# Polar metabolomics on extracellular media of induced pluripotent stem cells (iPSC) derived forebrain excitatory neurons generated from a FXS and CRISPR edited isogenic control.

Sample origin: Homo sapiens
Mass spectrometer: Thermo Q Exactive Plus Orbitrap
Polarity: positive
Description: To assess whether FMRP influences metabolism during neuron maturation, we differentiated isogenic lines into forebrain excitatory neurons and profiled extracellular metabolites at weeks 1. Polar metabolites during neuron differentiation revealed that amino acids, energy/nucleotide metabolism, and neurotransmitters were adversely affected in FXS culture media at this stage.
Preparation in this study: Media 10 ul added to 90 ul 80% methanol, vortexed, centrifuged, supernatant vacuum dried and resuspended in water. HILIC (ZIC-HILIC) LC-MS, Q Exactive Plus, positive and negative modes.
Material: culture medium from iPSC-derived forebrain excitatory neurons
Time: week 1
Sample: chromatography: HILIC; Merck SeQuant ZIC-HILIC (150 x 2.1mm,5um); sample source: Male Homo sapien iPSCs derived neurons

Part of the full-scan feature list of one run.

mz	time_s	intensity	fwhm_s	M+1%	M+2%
262.888	668	2.2e5	20	-	-
297.897	668	8.8e4	19	-	-
396.914	668	6.7e4	13	-	-
354.026	668	3.5e4	26	-	-
159.076	668	2.8e4	35	-	-
223.119	668	2.6e4	13	-	-
212.109	668	2.6e4	16	-	-
232.169	668	2.6e4	16	-	-
285.181	668	2.1e4	18	-	-
199.108	668	1.8e4	15	-	-
118.082	670	8.5e4	32	-	-
212.104	670	5.8e4	32	-	-
198.080	670	4.6e4	48	-	-
417.846	670	4.3e4	16	-	-
167.082	670	3.5e4	105	-	-
374.941	670	3.1e4	13	-	-
322.946	670	3.1e4	16	-	-
137.107	670	2.7e4	23	-	-
144.934	670	2.0e4	15	-	-
218.975	671	1.4e5	23	-	-
212.106	671	5.9e4	41	-	-
236.985	671	4.6e4	10	-	-
152.107	671	3.9e4	42	-	-
169.072	671	3.3e4	41	-	-
285.200	671	3.2e4	7	-	-
113.035	671	2.9e4	26	-	-
379.896	671	2.8e4	19	-	-
211.200	671	2.2e4	23	-	-
184.133	671	2.1e4	25	-	-
183.113	671	2.0e4	20	-	-
224.979	673	9.9e4	15	-	-
284.870	673	3.9e4	23	-	-
171.138	673	3.0e4	125	-	-
169.097	673	2.9e4	44	-	-
107.049	673	2.7e4	41	-	-
206.025	673	2.6e4	55	-	-
250.093	673	2.6e4	20	-	-
358.233	673	2.3e4	25	-	-
162.076	673	2.2e4	20	-	-
103.055	673	2.2e4	32	-	-
240.956	674	7.6e4	13	-	-
223.945	674	6.9e4	12	-	-
281.929	674	2.5e4	7	-	-
187.181	674	2.3e4	6	-	-
178.086	674	2.3e4	16	-	-
242.175	674	2.1e4	16	-	-
156.150	676	2.6e4	15	-	-
123.081	676	2.5e4	16	-	-
340.267	676	2.3e4	19	-	-
239.922	677	3.6e4	10	-	-
189.123	677	3.3e4	119	-	-
220.040	677	2.8e4	12	-	-
204.913	677	2.7e4	19	-	-
195.113	677	2.5e4	57	-	-
164.128	679	5.1e5	23	7	-
95.061	679	4.4e5	22	-	-
168.077	679	2.7e4	42	-	-
373.321	679	2.4e4	31	-	-
253.023	679	2.2e4	16	-	-
143.011	679	2.1e4	12	-	-
108.081	679	2.0e4	22	-	-
186.149	680	2.4e4	25	-	-
119.093	680	1.7e4	10	-	-
199.015	681	3.4e4	140	-	-
142.098	681	2.7e4	10	-	-
286.238	681	2.2e4	23	-	-
251.096	681	2.2e4	25	-	-
137.082	683	3.4e4	137	-	-
116.002	683	2.9e4	96	-	-
276.975	683	2.7e4	23	-	-
153.066	683	2.4e4	35	-	-
254.161	683	2.2e4	13	-	-
111.068	683	1.9e4	12	-	-
88.079	684	3.0e4	22	-	-
154.053	684	2.5e4	12	-	-
160.116	684	2.0e4	52	-	-
212.986	684	1.9e4	20	-	-
113.091	684	1.8e4	13	-	-
176.924	686	2.3e4	41	-	-
218.984	687	1.1e5	80	-	-
204.066	687	2.8e4	15	-	-
208.170	687	2.6e4	19	-	-
168.946	687	2.4e4	12	-	-
83.050	687	2.3e4	36	-	-
203.184	687	2.3e4	83	-	-
81.070	687	1.9e4	13	-	-
354.036	687	1.6e4	12	-	-
203.007	689	1.4e5	81	-	-
143.049	689	4.3e4	92	-	-
238.144	689	2.3e4	18	-	-
297.916	689	1.9e4	10	-	-
205.004	690	4.2e4	19	-	-
221.186	690	2.9e4	55	-	-
242.907	690	2.1e4	9	-	-
290.269	690	2.0e4	19	-	-
86.098	690	1.7e4	9	-	-
104.071	692	4.2e5	65	-	-
189.160	692	7.2e4	17	-	-
165.071	692	3.3e4	76	-	-
118.083	693	7.7e4	12	-	-
164.107	693	2.8e4	113	-	-
221.017	693	2.4e4	22	-	-
74.061	695	2.0e5	33	-	-
140.021	695	4.2e4	86	-	-
326.280	695	2.3e4	64	-	-
124.004	695	2.3e4	15	-	-
87.045	695	1.9e4	10	-	-
164.930	696	1.4e5	76	-	-
195.059	696	4.3e4	23	-	-
130.098	696	2.5e4	13	-	-
185.128	696	2.4e4	28	-	-
201.123	696	1.7e4	10	-	-
118.082	698	8.4e4	42	-	-
149.071	698	3.3e4	116	-	-
274.057	698	2.5e4	16	-	-
118.069	698	2.3e4	17	-	-
344.185	699	3.2e4	12	-	-
211.037	699	2.7e4	9	-	-
212.071	699	2.6e4	13	-	-
223.119	699	1.9e4	16	-	-
177.087	700	5.2e4	19	-	-
240.171	700	3.1e4	38	-	-
146.060	700	2.7e4	12	-	-
120.092	700	2.5e4	7	-	-
115.087	702	4.7e5	28	-	-
70.066	702	3.6e5	116	-	-
142.948	702	1.7e5	86	-	-
217.054	702	2.9e4	15	-	-
235.051	702	2.7e4	13	-	-
116.067	702	2.5e4	12	-	-
177.061	703	5.9e4	19	-	-
262.907	703	2.9e4	62	-	-
241.180	703	2.4e4	31	-	-
103.055	703	2.0e4	7	-	-
212.105	705	4.2e4	16	-	-
196.093	705	3.5e4	17	-	-
88.079	705	2.9e4	10	-	-
81.070	705	2.2e4	25	-	-
108.056	705	2.2e4	15	-	-
136.065	705	1.8e4	12	-	-
182.118	705	1.8e4	19	-	-
74.091	706	3.7e4	81	-	-
118.074	706	3.2e4	35	-	-
159.100	706	3.0e4	111	-	-
116.090	706	3.0e4	25	-	-
118.094	706	2.2e4	9	-	-
74.101	706	1.9e4	9	-	-
196.169	706	1.9e4	15	-	-
168.065	706	1.8e4	26	-	-
303.921	708	2.5e4	25	-	-
232.040	709	2.9e4	16	-	-
166.134	709	2.2e4	7	-	-
181.097	709	2.1e4	12	-	-
226.180	709	1.8e4	23	-	-
95.061	711	4.5e5	32	-	-
156.150	711	2.6e4	83	-	-
238.144	711	2.4e4	29	-	-
220.170	711	2.0e4	10	-	-
260.880	711	1.9e4	22	-	-
217.950	712	8.9e4	77	-	-
189.135	712	7.3e4	22	-	-
220.925	712	5.9e4	76	-	-
118.099	712	4.0e4	50	-	-
236.073	712	2.6e4	39	-	-
274.057	712	2.1e4	36	-	-
274.910	712	2.0e4	9	-	-
268.893	712	2.0e4	17	-	-
74.095	713	7.6e4	26	-	-
142.052	713	3.3e4	93	-	-
228.196	713	2.0e4	16	-	-
227.102	715	2.9e4	46	-	-
222.921	716	5.1e4	70	-	-
198.906	716	3.5e4	70	-	-
184.133	716	2.9e4	16	-	-
398.265	716	2.5e4	17	-	-
278.987	716	2.3e4	20	-	-
224.114	716	2.1e4	12	-	-
84.056	716	2.0e4	10	-	-
167.107	716	1.9e4	12	-	-
220.920	718	3.7e4	48	-	-
107.049	718	3.2e4	22	-	-
212.086	718	3.1e4	16	-	-
186.912	719	4.4e4	74	-	-
111.044	719	3.6e4	112	-	-
169.072	719	3.5e4	38	-	-
174.113	719	2.7e4	29	-	-
238.180	719	2.6e4	81	-	-
283.165	719	2.5e4	57	-	-
140.997	719	2.1e4	32	-	-
148.087	719	2.1e4	17	-	-
108.056	719	1.9e4	10	-	-
188.942	719	1.8e4	16	-	-
201.973	721	8.1e4	76	-	-
238.898	721	3.3e4	68	-	-
252.144	721	3.2e4	125	-	-
244.902	721	2.9e4	51	-	-
102.128	722	1.8e5	163	-	-
156.042	722	1.0e5	104	-	-
405.199	722	3.5e4	70	-	-
257.148	722	2.8e4	32	-	-
200.201	722	2.5e4	74	-	-
146.060	722	2.3e4	12	-	-
115.055	722	2.0e4	13	-	-
234.918	724	3.2e4	64	-	-
100.025	724	3.2e4	84	-	-
219.989	724	2.8e4	41	-	-
85.051	724	2.5e4	13	-	-
232.169	724	2.3e4	45	-	-
182.093	724	2.1e4	7	-	-
373.322	724	2.0e4	22	-	-
199.185	724	1.6e4	13	-	-
131.086	725	5.0e5	274	-	-
167.154	725	1.2e5	311	-	-
83.050	725	2.6e4	13	-	-
105.074	725	2.2e4	9	-	-
242.907	725	2.0e4	15	-	-
124.041	727	1.5e5	58	-	-
223.955	727	7.3e4	74	-	-
162.929	727	6.3e4	74	-	-
144.928	727	4.9e4	78	-	-
179.118	727	2.0e4	13	-	-
264.196	727	1.8e4	12	-	-
239.932	728	5.3e4	74	-	-
260.912	728	3.2e4	68	-	-
106.053	728	2.5e4	28	-	-
159.076	728	1.9e4	12	-	-
173.165	729	2.6e4	65	-	-
117.139	729	2.1e4	17	-	-
198.124	729	2.0e4	25	-	-
115.123	731	2.4e5	125	-	-
202.922	731	1.0e5	74	-	-
118.082	731	8.7e4	69	-	-
136.950	731	7.3e4	73	-	-
118.083	731	7.0e4	16	-	-
195.974	731	6.1e4	76	-	-
208.170	731	3.3e4	58	-	-
358.233	731	3.0e4	41	-	-
118.069	731	2.5e4	16	-	-
240.108	731	2.4e4	25	-	-
137.046	731	1.5e4	15	-	-
128.954	732	4.7e5	78	-	-
226.904	732	2.0e4	9	-	-
122.007	734	1.1e5	83	-	-
96.958	734	7.4e4	77	-	-
275.091	734	2.8e4	64	-	-
194.940	734	2.5e4	19	-	-
104.037	734	2.4e4	20	-	-
242.999	734	2.3e4	30	-	-
199.042	734	2.1e4	10	-	-
182.081	734	1.9e4	16	-	-
168.113	735	2.6e4	15	-	-
94.046	735	2.2e4	7	-	-
203.107	735	2.0e4	20	-	-
183.169	737	2.5e4	20	-	-
300.645	737	2.2e4	23	-	-
186.944	738	1.0e5	74	-	-
197.008	738	7.2e4	81	-	-
221.017	738	2.2e4	38	-	-
116.127	738	2.0e4	10	-	-
119.093	738	1.6e4	16	-	-
181.031	740	5.5e4	76	-	-
212.986	740	2.8e4	19	-	-
268.893	740	2.5e4	23	-	-
136.112	740	1.7e4	7	-	-
236.897	741	3.8e4	22	-	-
203.956	741	3.4e4	73	-	-
168.946	741	2.5e4	45	-	-
162.076	741	2.0e4	16	-	-
311.269	741	1.6e4	13	-	-
141.051	743	2.3e5	159	-	-
74.061	743	2.2e5	28	-	-
120.972	743	8.3e4	77	-	-
171.959	743	4.1e4	81	-	-
257.930	743	4.0e4	71	-	-
232.041	743	2.1e4	19	-	-
228.123	743	1.6e4	13	-	-
74.100	744	7.5e4	7	-	-
112.059	744	2.1e4	9	-	-
139.098	744	2.1e4	15	-	-
196.133	744	2.0e4	13	-	-
137.984	745	9.4e4	80	-	-
226.936	745	4.0e4	71	-	-
137.107	745	3.9e4	61	-	-
212.033	745	2.6e4	45	-	-
81.070	745	2.3e4	15	-	-
172.146	745	2.1e4	12	-	-
209.165	745	2.0e4	13	-	-
160.116	747	2.3e4	10	-	-
285.200	747	2.2e4	13	-	-
119.049	747	1.9e4	15	-	-
95.061	748	4.2e5	13	-	-
118.083	748	6.6e4	14	-	-
108.056	748	2.0e4	13	-	-
199.185	748	1.6e4	15	-	-
106.052	750	2.5e4	22	-	-
183.113	750	1.7e4	6	-	-
150.091	751	4.2e4	23	-	-
211.200	751	3.7e4	49	-	-
156.981	751	3.7e4	94	-	-
105.070	751	3.0e4	132	-	-
188.107	751	2.0e4	49	-	-
254.175	753	4.3e4	139	-	-
200.201	753	2.4e4	12	-	-
234.134	754	2.8e5	19	14	-
198.112	754	1.9e5	26	-	-
273.142	754	9.7e4	19	-	-
74.103	754	3.2e4	26	-	-
149.013	754	3.1e4	45	-	-
283.165	754	2.5e4	23	-	-
231.069	756	9.5e4	36	-	-
212.084	756	6.6e4	16	-	-
251.174	756	5.7e4	22	-	-
417.377	756	4.3e4	83	-	-
318.130	756	2.7e4	23	-	-
140.997	756	2.5e4	32	-	-
203.223	757	1.2e5	161	-	-
225.052	757	9.3e4	35	-	-
140.068	757	8.2e4	59	-	-
216.123	757	6.1e4	17	-	-
289.041	757	4.9e4	33	-	-
197.129	757	3.5e4	62	-	-
241.180	757	3.2e4	52	-	-
179.118	757	2.5e4	17	-	-
148.087	757	2.3e4	17	-	-
170.093	757	2.3e4	26	-	-
100.112	758	4.2e5	137	-	-
70.066	758	3.3e5	23	-	-
215.139	758	1.9e5	19	16	-
249.067	758	8.5e4	36	-	-
252.157	758	6.8e4	16	-	-
130.080	758	6.8e4	13	-	-
413.213	758	5.4e4	19	-	-
377.162	758	5.2e4	20	-	-
284.077	758	4.3e4	32	-	-
291.024	758	3.9e4	25	-	-
123.092	758	3.7e4	78	-	-
130.098	758	3.5e4	12	-	-
228.119	758	3.1e4	26	-	-
123.081	758	2.7e4	36	-	-
146.983	758	2.7e4	9	-	-
244.059	758	2.6e4	20	-	-
94.046	758	2.6e4	17	-	-
236.073	760	6.3e4	23	-	-
477.271	760	4.2e4	14	-	-
157.074	760	2.6e4	19	-	-
286.238	760	2.5e4	29	-	-
203.184	760	2.4e4	26	-	-
126.103	760	2.3e4	32	-	-
131.086	761	4.5e5	16	12	-
210.109	761	2.0e5	26	-	-
337.169	761	1.3e5	20	29	-
148.110	761	1.3e5	19	-	-
147.108	761	7.2e4	14	-	-
413.164	761	6.5e4	16	-	-
499.253	761	5.0e4	13	-	-
185.069	761	3.3e4	13	-	-
111.044	761	3.1e4	19	-	-
167.081	761	2.2e4	10	-	-
169.095	763	4.3e5	17	-	-
315.188	763	1.9e5	17	22	15
226.086	763	1.8e5	26	-	-
331.165	763	1.7e5	14	-	-
359.164	763	1.2e5	16	-	-
265.139	763	1.2e5	17	-	-
101.108	763	1.1e5	26	-	-
212.085	763	8.5e4	45	-	-
353.147	763	8.5e4	19	-	-
267.059	763	5.3e4	29	-	-
435.146	763	5.0e4	20	-	-
505.257	763	4.1e4	12	-	-
113.060	763	3.2e4	14	-	-
146.137	763	2.8e4	10	-	-
153.133	764	2.9e5	19	-	-
89.098	764	1.1e5	17	-	-
213.094	764	7.1e4	29	-	-
429.142	764	5.4e4	12	-	-
216.066	764	4.6e4	30	-	-
244.097	764	4.2e4	29	-	-
451.124	764	3.8e4	12	-	-
457.128	764	3.7e4	17	-	-
162.097	764	3.3e4	20	-	-
107.071	764	3.1e4	48	-	-
582.273	764	3.1e4	22	-	-
85.078	764	3.0e4	17	-	-
85.065	764	2.6e4	17	-	-
171.117	764	2.6e4	26	-	-
118.099	764	2.5e4	52	-	-
118.076	764	2.4e4	20	-	-
95.061	766	4.7e5	32	-	-
250.051	766	3.7e5	27	10	9
136.106	766	1.9e5	19	-	-
112.076	766	1.2e5	23	-	-
214.099	766	9.8e4	33	-	-
212.104	766	6.6e4	32	-	-
365.105	766	4.5e4	30	-	-
206.067	766	4.0e4	160	-	-
445.165	766	4.0e4	16	-	-
134.081	766	3.1e4	64	-	-
340.190	766	3.0e4	10	-	-
147.119	767	1.2e5	17	-	-
